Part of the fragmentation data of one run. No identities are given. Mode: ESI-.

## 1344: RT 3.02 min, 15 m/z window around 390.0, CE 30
Strong [>25%]: 350.9 / 322.9 / 294.9 / 266.9 / 260.9 / 175.0 / 147.0 / 131.0. Weak [<25%]: 382.9 / 378.9 / 354.9 / 334.9 / 326.9 / 310.9 / 308.9 / 278.9 / 248.9 / 232.9 / 222.9 / 220.9 / 205.0 / 192.9 / 149.0 / 135.0 / 133.0 / 121.0 / 119.0 / 103.0.

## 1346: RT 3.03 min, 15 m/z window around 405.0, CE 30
Strong [>25%]: 276.9 / 248.9 / 175.0 / 149.0 / 147.0 / 119.0. Weak [<25%]: 382.9 / 378.9 / 351.5 / 328.9 / 294.9 / 278.9 / 266.9 / 253.0 / 250.9 / 244.0 / 220.9 / 192.9 / 184.6 / 184.3 / 167.0 / 161.0 / 147.0 / 133.0 / 121.0 / 112.1 / 105.4 / 69.0.

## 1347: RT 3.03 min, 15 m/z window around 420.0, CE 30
Strong [>25%]: 297.0 / 175.0 / 149.0 / 147.0 / 119.0 / 69.0. Weak [<25%]: 401.6 / 383.6 / 366.9 / 356.9 / 281.6 / 167.0 / 153.2 / 147.0 / 133.0 / 131.0 / 121.0 / 98.0 / 97.0 / 93.4 / 78.2 / 76.1 / 74.9 / 73.3 / 73.0 / 68.7 / 65.1 / 54.9.

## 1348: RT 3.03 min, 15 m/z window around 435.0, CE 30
Strong [>25%]: 382.9 / 175.0 / 147.0. Weak [<25%]: 410.9 / 400.9 / 394.8 / 354.9 / 310.9 / 304.9 / 264.9 / 236.9 / 173.8 / 167.0 / 138.3 / 119.0 / 69.0 / 62.0 / 60.2 / 59.0.

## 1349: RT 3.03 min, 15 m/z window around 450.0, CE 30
Strong [>25%]: 384.9 / 272.0 / 266.9 / 222.9 / 193.9 / 175.0 / 167.0 / 147.0 / 124.9 / 119.0 / 118.2 / 101.2 / 80.7 / 69.9 / 69.0. Weak [<25%]: 53.4 / 50.4.

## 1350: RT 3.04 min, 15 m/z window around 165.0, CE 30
Strong [>25%]: 69.0. Weak [<25%]: 133.0 / 119.0.

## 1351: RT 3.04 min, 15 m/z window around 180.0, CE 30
Strong [>25%]: 147.0 / 119.0. Weak [<25%]: 178.9 / 175.0 / 169.0 / 168.9 / 154.9 / 151.0 / 150.9 / 148.0 / 113.0.

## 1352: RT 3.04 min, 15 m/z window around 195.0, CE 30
Strong [>25%]: 188.1 / 168.9 / 164.9 / 116.0 / 59.0. Weak [<25%]: 191.1 / 190.9 / 183.0 / 179.0 / 178.9 / 177.0 / 169.0 / 166.9 / 165.0 / 161.0 / 156.1 / 154.9 / 150.9 / 149.0 / 144.1 / 142.1 / 135.0 / 119.0 / 117.1 / 105.0 / 91.0 / 75.0 / 62.0.

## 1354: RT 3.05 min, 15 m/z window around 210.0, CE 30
Strong [>25%]: 181.0 / 164.9 / 144.0. Weak [<25%]: 207.0 / 205.0 / 204.0 / 198.0 / 196.9 / 192.9 / 186.9 / 183.0 / 182.9 / 182.0 / 179.0 / 177.0 / 172.1 / 163.0 / 153.0 / 151.0 / 149.0 / 135.0 / 133.0 / 119.0 / 116.0 / 105.0 / 103.0 / 93.0 / 91.0.

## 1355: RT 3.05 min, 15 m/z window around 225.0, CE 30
Strong [>25%]: 196.9 / 178.9. Weak [<25%]: 224.9 / 220.9 / 218.9 / 216.1 / 206.9 / 205.0 / 198.9 / 197.9 / 194.9 / 192.9 / 179.0 / 177.0 / 168.9 / 166.9 / 164.9 / 156.1 / 150.9 / 147.0 / 144.0 / 133.0 / 119.0 / 105.0 / 103.0 / 95.0 / 91.0 / 75.0.

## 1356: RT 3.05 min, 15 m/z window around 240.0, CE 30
Strong [>25%]: 220.9 / 219.0 / 211.0 / 206.9 / 205.0 / 196.9 / 194.9 / 192.9 / 179.0 / 177.0 / 164.9 / 147.0 / 133.0 / 119.0 / 105.0 / 103.0. Weak [<25%]: 239.0 / 232.9 / 218.9 / 210.9 / 191.0 / 178.9 / 175.0 / 168.9 / 136.9 / 131.0 / 87.0 / 75.0.

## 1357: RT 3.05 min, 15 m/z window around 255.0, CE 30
Strong [>25%]: 220.9 / 192.9 / 175.0 / 147.0 / 133.0 / 119.0 / 103.0. Weak [<25%]: 255.2 / 248.9 / 246.9 / 244.0 / 238.9 / 234.9 / 232.9 / 222.9 / 218.9 / 210.9 / 206.9 / 205.0 / 179.0 / 177.0 / 164.9 / 161.0 / 131.0 / 121.0 / 105.0 / 93.0 / 91.0.

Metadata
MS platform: Thermo Q Exactive Orbitrap
Method: negative ion mode, C18 reversed phase
Material: small molecule standard mixes
Run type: standard
Run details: chromatography: Reversed phase; Thermo Hypersil GOLD aQ C18 (100 x 2.1mm,1.9um); pulldowngroup: standards; sample source: standards (STD)
Study: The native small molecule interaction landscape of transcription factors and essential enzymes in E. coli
